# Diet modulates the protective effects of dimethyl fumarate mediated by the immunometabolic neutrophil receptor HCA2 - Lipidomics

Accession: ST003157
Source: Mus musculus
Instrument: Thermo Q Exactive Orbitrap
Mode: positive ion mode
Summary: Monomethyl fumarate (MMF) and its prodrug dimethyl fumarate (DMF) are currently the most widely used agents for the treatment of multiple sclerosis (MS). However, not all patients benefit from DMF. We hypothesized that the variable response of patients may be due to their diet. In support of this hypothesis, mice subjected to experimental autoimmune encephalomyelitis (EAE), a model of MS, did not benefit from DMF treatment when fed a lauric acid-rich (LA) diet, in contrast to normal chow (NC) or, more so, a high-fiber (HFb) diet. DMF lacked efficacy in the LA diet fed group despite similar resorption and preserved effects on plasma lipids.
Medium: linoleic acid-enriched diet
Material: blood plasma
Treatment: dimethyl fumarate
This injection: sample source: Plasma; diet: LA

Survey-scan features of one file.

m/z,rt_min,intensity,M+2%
563.503,20.50,3.3e6,-
893.700,20.50,3.0e6,-
1694.442,20.50,3.0e6,63
1753.517,20.50,2.8e6,-
1728.508,20.50,2.8e6,-
1668.426,20.50,2.7e6,66
964.855,20.50,2.5e6,-
856.746,20.50,2.5e6,-
561.487,20.50,2.1e6,-
537.488,20.50,1.9e6,-
565.519,20.50,1.6e6,-
1063.912,20.50,7.2e5,-
810.600,20.50,4.5e5,-
1784.487,20.55,7.5e6,94
1000.831,20.55,6.0e6,-
1780.539,20.55,5.1e6,-
891.741,20.55,3.3e6,-
941.755,20.55,2.5e6,-
1860.515,20.55,1.7e6,-
1772.485,20.55,1.6e6,-
1886.534,20.55,1.2e6,-
1811.509,20.60,1.0e7,-
1051.912,20.60,7.9e6,26
625.518,20.60,7.8e6,-
1806.554,20.60,6.5e6,-
1741.516,20.60,4.4e6,-
962.815,20.60,2.4e6,-
966.823,20.60,2.1e6,-
1689.485,20.60,1.7e6,-
630.618,20.60,1.1e6,-
1729.521,20.65,1.0e7,-
1735.473,20.65,6.3e6,-
1715.500,20.65,4.9e6,-
1703.506,20.65,4.5e6,-
869.700,20.65,3.7e6,-
712.603,20.65,3.0e6,-
857.827,20.65,2.7e6,-
812.772,20.65,2.7e6,-
918.813,20.65,1.7e6,-
831.747,20.69,1.1e7,56
1755.535,20.69,9.9e6,-
631.565,20.69,4.9e6,-
921.716,20.69,3.1e6,-
495.440,20.73,1.2e7,-
1787.505,20.73,9.3e6,-
651.533,20.73,6.8e6,-
1713.571,20.73,6.3e6,-
1717.516,20.73,6.0e6,-
916.808,20.73,3.9e6,-
1768.538,20.73,1.3e6,-
1025.897,20.73,1.3e6,-
1813.525,20.78,7.6e6,-
1807.564,20.78,7.4e6,-
882.754,20.78,5.6e6,-
895.716,20.78,3.6e6,-
547.471,20.78,3.2e6,-
1833.577,20.78,3.0e6,-
917.756,20.78,2.4e6,-
1839.536,20.78,2.1e6,-
938.816,20.82,1.1e7,23
981.789,20.82,2.6e6,-
869.850,20.82,1.4e6,-
1002.848,20.87,1.1e7,25
693.558,20.87,7.7e6,-
1745.552,20.87,5.3e6,-
1719.528,20.87,5.3e6,59
964.832,20.87,4.4e6,-
1724.492,20.87,4.1e6,-
886.858,20.87,2.1e6,-
893.757,20.91,1.2e7,-
1840.550,20.91,7.6e6,-
1835.594,20.91,6.9e6,-
884.779,20.91,6.8e6,-
1771.565,20.91,5.5e6,-
1752.513,20.91,4.9e6,-
537.487,20.91,3.7e6,-
973.740,20.91,3.5e6,-
815.711,20.91,3.4e6,-
537.524,20.96,9.3e6,-
941.833,20.96,6.7e6,26
983.800,20.96,4.1e6,-
1065.931,20.96,3.5e6,-
919.771,20.96,3.0e6,-
1578.339,21.01,1.2e7,-
885.791,21.01,1.1e7,-
1604.354,21.01,1.1e7,-
1599.399,21.01,8.9e6,63
1786.586,21.01,4.8e6,-
937.873,21.01,3.7e6,-
975.760,21.01,3.1e6,-
1547.365,21.06,6.4e6,-
1789.605,21.10,1.1e7,-
897.731,21.10,4.6e6,-
603.483,21.10,4.5e6,-
1005.868,21.10,2.6e6,-
339.288,21.10,1.5e6,-
829.725,21.14,1.1e7,-
1079.945,21.14,6.7e6,31
367.335,21.14,1.5e6,-
959.803,21.19,8.6e6,-
1554.336,21.19,7.4e6,-
617.548,21.19,4.5e6,-
1346.176,21.23,1.1e7,-
259.241,21.23,8.0e6,-
980.859,21.23,7.8e6,-
257.226,21.23,6.9e6,-
340.796,21.23,5.9e6,-
591.535,21.23,5.6e6,-
341.047,21.23,5.4e6,-
1364.429,21.23,4.3e6,-
299.273,21.23,3.6e6,-
896.776,21.23,3.3e6,-
565.518,21.23,2.1e6,-
838.786,21.28,1.2e7,-
2040.735,21.28,8.5e6,-
698.582,21.28,7.2e6,-
285.257,21.28,3.3e6,-
2714.321,21.28,2.2e6,-
2716.323,21.28,1.7e6,-
1325.190,21.32,9.4e6,-
509.493,21.32,6.3e6,-
942.848,21.32,4.6e6,-
1006.882,21.32,2.4e6,-
652.601,21.32,1.7e6,-
565.555,21.37,1.0e7,-
1556.353,21.37,7.0e6,-
700.610,21.37,4.5e6,-
945.864,21.37,4.1e6,-
834.792,21.37,3.1e6,-
982.878,21.41,1.2e7,-
857.757,21.41,1.0e7,-
383.366,21.41,7.3e6,-
305.247,21.41,6.3e6,-
1287.169,21.41,4.1e6,-
1916.710,21.46,9.2e6,-
1327.199,21.46,5.6e6,-
1264.330,21.46,3.0e6,-
315.789,21.46,1.6e6,-
663.454,21.46,1.3e6,-
369.273,21.46,1.3e6,-
369.370,21.50,1.2e7,-
918.847,21.50,8.2e6,-
1220.127,21.50,7.8e6,43
273.257,21.50,7.6e6,-
257.226,21.50,7.3e6,-
2613.374,21.50,6.6e6,83
313.288,21.50,6.2e6,-
2560.338,21.50,4.5e6,-
2586.352,21.50,4.0e6,-
328.796,21.50,3.9e6,-
329.047,21.50,3.8e6,-
1243.117,21.50,3.3e6,-
737.694,21.50,3.0e6,-
2612.369,21.50,2.5e6,-
327.304,21.50,2.2e6,-
386.377,21.50,2.0e6,-
2508.302,21.50,1.6e6,-
316.040,21.50,1.3e6,-
1213.149,21.55,9.3e6,-
1968.733,21.55,7.1e6,101
369.382,21.55,5.6e6,-
261.257,21.55,2.7e6,-
301.288,21.55,2.2e6,-
1242.113,21.55,2.2e6,-
367.336,21.55,1.7e6,-
271.241,21.55,1.3e6,-
897.787,21.55,1.2e6,-
676.610,21.59,1.1e7,-
2015.812,21.59,9.2e6,-
563.539,21.59,6.6e6,-
893.837,21.59,5.4e6,-
944.861,21.59,3.5e6,-
1952.788,21.63,8.5e6,-
1978.803,21.63,7.8e6,-
866.816,21.63,6.6e6,-
862.821,21.63,5.9e6,-
1994.752,21.63,5.8e6,-
841.761,21.63,5.6e6,-
2021.770,21.63,4.6e6,-
592.573,21.63,3.1e6,-
620.606,21.63,2.8e6,-
1394.252,21.63,2.1e6,-
659.598,21.63,1.6e6,-
1244.118,21.63,1.1e6,-
589.555,21.63,1.0e6,-
593.586,21.68,8.8e6,-
815.745,21.68,8.7e6,-
1323.170,21.68,6.8e6,-
1355.233,21.68,6.3e6,-
1926.771,21.68,6.2e6,-
1253.185,21.68,6.1e6,-
1971.749,21.68,4.8e6,-
1945.737,21.68,4.6e6,-
1901.765,21.68,4.1e6,-
633.581,21.68,4.0e6,-
963.835,21.68,3.8e6,-
984.894,21.68,3.0e6,-
939.821,21.68,2.2e6,-
867.778,21.68,1.7e6,-
1081.960,21.68,1.4e6,-
1279.199,21.73,1.2e7,-
911.803,21.73,1.1e7,-
397.382,21.73,7.4e6,-
695.573,21.73,6.4e6,-
1297.160,21.73,5.2e6,-
1920.727,21.73,3.2e6,-
914.853,21.73,8.5e5,-
920.863,21.77,6.5e6,-
946.880,21.77,6.5e6,-
806.795,21.77,3.5e6,-
1942.803,21.77,3.3e6,-
972.895,21.77,3.0e6,-
720.660,21.77,2.1e6,-
617.586,21.77,1.8e6,-
1372.266,21.77,1.4e6,-
680.633,21.82,1.1e7,-
890.853,21.82,8.3e6,-
1332.312,21.82,7.8e6,-
1968.816,21.82,5.5e6,-
1316.292,21.82,3.6e6,-
651.607,21.87,8.9e6,-
591.571,21.87,8.7e6,-
287.273,21.87,8.4e6,-
674.671,21.87,6.9e6,-
259.242,21.87,5.1e6,-
257.226,21.87,4.3e6,-
273.257,21.87,3.9e6,-
894.849,21.87,3.5e6,-
847.810,21.87,1.5e6,-
386.377,21.87,1.4e6,-
917.871,21.87,1.1e6,-
838.821,21.92,1.2e7,18
2569.405,21.92,1.1e7,-
2595.424,21.92,1.1e7,-
737.695,21.92,5.9e6,-
1981.817,21.92,5.5e6,-
869.793,21.92,3.6e6,-
843.777,21.92,3.4e6,-
323.301,21.92,2.3e6,-
323.551,21.92,2.3e6,-
1916.791,21.92,2.0e6,-
739.703,21.92,1.1e6,-
993.934,21.96,1.0e7,-
960.894,21.96,7.5e6,-
1955.814,21.96,6.3e6,-
1984.839,21.96,2.9e6,-
986.911,21.96,2.5e6,-
2599.390,21.96,1.6e6,-
1340.294,21.96,1.4e6,-
1931.813,22.01,1.1e7,88
1334.248,22.01,9.0e6,25
647.574,22.01,6.9e6,-
1905.803,22.01,6.6e6,102
1929.793,22.01,3.8e6,-
2574.363,22.01,3.5e6,-
2549.345,22.01,2.8e6,-
682.646,22.01,2.8e6,-
878.854,22.01,1.1e6,-
1951.777,22.05,1.0e7,-
1911.760,22.05,4.8e6,-
1312.190,22.05,4.5e6,78
1936.763,22.05,4.2e6,-
1286.177,22.05,4.0e6,55
1927.771,22.05,2.9e6,-
656.634,22.05,2.2e6,-
1978.805,22.05,2.2e6,-
1315.285,22.05,1.8e6,-
1962.779,22.05,1.7e6,-
860.843,22.05,1.6e6,-
1316.211,22.05,1.5e6,-
913.819,22.05,1.3e6,-
1338.204,22.05,1.3e6,-
687.605,22.05,1.1e6,-
579.571,22.05,9.7e5,-
1914.772,22.05,9.2e5,-
850.785,22.05,7.8e5,-
1000.926,22.05,7.5e5,-
874.786,22.05,6.1e5,-
881.760,22.05,5.4e5,-
714.619,22.05,4.2e5,-
493.481,22.05,3.7e5,-
948.896,22.10,6.7e6,-
923.841,22.10,5.7e6,-
645.618,22.10,3.9e6,-
944.901,22.10,3.4e6,-
834.828,22.10,3.0e6,-
974.911,22.10,2.8e6,-
808.812,22.10,1.8e6,-
1954.802,22.10,1.6e6,-
901.858,22.10,1.4e6,-
1322.176,22.10,1.1e6,-
1297.165,22.10,9.3e5,-
813.767,22.10,8.0e5,-
535.545,22.10,7.7e5,-
698.592,22.10,5.7e5,-
1081.960,22.10,4.8e5,-
822.755,22.10,4.0e5,-
905.835,22.10,3.6e5,-
922.880,22.15,2.7e6,19
695.575,22.15,2.2e6,-
875.844,22.15,1.9e6,-
953.851,22.15,9.3e5,-
1310.173,22.15,6.5e5,-
927.833,22.15,6.4e5,-
866.855,22.20,1.1e7,-
871.810,22.20,8.9e6,-
988.928,22.20,8.1e6,24
1348.269,22.20,5.1e6,-
621.618,22.20,4.6e6,-
1352.220,22.20,3.3e6,-
873.817,22.20,1.7e6,-
993.884,22.20,1.6e6,-
1340.219,22.20,1.3e6,-
2004.821,22.20,1.1e6,-
848.844,22.20,7.4e5,-
1359.267,22.20,7.4e5,77
552.507,22.20,7.2e5,-
1550.437,22.20,6.4e5,-
1992.825,22.20,5.7e5,-
970.862,22.20,4.1e5,-
874.858,22.20,3.9e5,-
944.846,22.20,3.8e5,-
879.817,22.20,2.7e5,-
1337.195,22.20,2.5e5,-
1349.280,22.25,9.2e6,55
1354.236,22.25,6.4e6,48
696.666,22.25,4.8e6,-
701.621,22.25,3.8e6,-
967.867,22.25,3.4e6,23
1979.822,22.25,2.5e6,-
1014.943,22.25,1.5e6,-
748.697,22.25,1.5e6,-
753.652,22.25,1.0e6,-
1350.204,22.25,9.0e5,-
1047.984,22.25,9.0e5,-
932.903,22.25,5.4e5,-
822.828,22.25,4.8e5,-
1363.290,22.25,4.8e5,-
1368.252,22.25,3.6e5,-
663.631,22.25,3.4e5,-
2021.862,22.25,2.2e5,-
670.650,22.30,1.2e7,13
1306.242,22.30,1.1e7,-
936.896,22.30,5.2e6,22
675.605,22.30,4.6e6,12
1974.875,22.30,3.7e6,-
2001.903,22.30,2.5e6,-
1021.967,22.30,2.1e6,-
1948.859,22.30,2.1e6,-
906.886,22.30,1.1e6,-
941.853,22.30,9.9e5,-
607.603,22.30,8.0e5,-
1348.190,22.30,5.8e5,-
1997.863,22.30,4.9e5,-
716.633,22.30,4.8e5,-
633.617,22.30,4.0e5,-
1365.300,22.30,3.1e5,-
1263.190,22.35,1.2e7,49
1002.944,22.35,2.2e6,30
1337.275,22.35,1.4e6,-
972.934,22.35,1.1e6,-
673.650,22.35,9.3e5,-
862.860,22.35,8.4e5,-
880.871,22.35,6.9e5,-
1993.836,22.35,6.3e5,-
888.876,22.35,4.5e5,-
885.826,22.35,4.3e5,-
867.816,22.35,3.2e5,-
1040.960,22.35,3.2e5,-
977.888,22.35,2.6e5,-
946.864,22.35,2.2e5,-
338.343,22.35,2.1e5,-
946.919,22.39,4.6e6,22
976.929,22.39,3.6e6,26
951.874,22.39,2.1e6,25
950.913,22.39,1.4e6,20
1268.145,22.39,9.8e5,47
981.886,22.39,7.5e5,20
1339.290,22.39,5.3e5,-
836.845,22.39,4.8e5,-
1028.960,22.39,4.4e5,-
1007.901,22.39,3.8e5,-
841.799,22.39,2.9e5,-
955.870,22.39,2.6e5,-
623.578,22.39,2.4e5,-
1578.473,22.39,2.4e5,-
920.905,22.44,7.5e6,22
925.860,22.44,5.3e6,22
647.636,22.44,4.0e6,-
605.553,22.44,6.5e5,-
675.667,22.44,4.8e5,-
904.882,22.44,4.6e5,-
621.621,22.48,5.7e6,11
1016.964,22.48,5.6e6,25
894.890,22.48,4.1e6,21
899.845,22.48,4.0e6,22
877.865,22.48,4.0e5,-
1068.996,22.48,3.4e5,-
990.949,22.52,6.8e6,27
1021.919,22.52,1.5e6,28
